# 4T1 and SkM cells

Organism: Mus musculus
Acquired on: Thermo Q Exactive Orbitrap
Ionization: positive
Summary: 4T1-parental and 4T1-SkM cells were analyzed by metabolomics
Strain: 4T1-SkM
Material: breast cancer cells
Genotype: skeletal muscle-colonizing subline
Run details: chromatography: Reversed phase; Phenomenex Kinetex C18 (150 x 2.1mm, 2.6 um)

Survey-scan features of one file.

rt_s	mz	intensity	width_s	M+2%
106	154.990	2.0e6	11	-
106	167.999	5.8e5	5	-
106	84.057	5.7e5	3	-
106	215.125	5.3e5	1	-
107	170.118	1.6e6	1	-
107	188.128	1.0e6	1	-
107	210.110	7.3e5	1	-
107	153.993	5.6e5	10	-
107	142.123	5.2e5	1	-
107	180.044	5.1e5	5	-
107	110.020	4.3e6	6	-
107	184.986	1.4e6	9	-
107	90.507	1.1e6	2	-
107	186.981	5.2e5	7	-
107	195.994	4.9e5	6	-
107	111.020	1.7e7	5	-
107	112.018	6.4e6	5	-
107	109.522	1.6e6	4	-
107	111.522	1.4e6	4	-
107	141.983	1.1e6	11	-
107	113.017	8.8e5	5	-
107	111.519	7.2e5	4	-
107	112.520	4.6e5	4	-
108	212.143	8.4e5	75	-
108	76.039	2.3e6	76	-
108	170.096	1.8e6	76	-
108	102.091	5.6e5	9	-
109	299.149	1.1e8	1	2
109	135.080	4.6e7	1	-
109	165.076	3.7e7	1	1
109	321.131	2.5e7	1	2
109	316.175	2.0e7	1	2
109	619.272	1.4e7	1	7
109	415.211	1.2e7	1	-
109	344.207	8.6e6	1	2
109	107.085	5.8e6	1	-
109	129.055	5.3e6	1	-
109	327.108	5.0e6	1	-
109	119.085	4.8e6	1	-
109	318.122	3.8e6	1	-
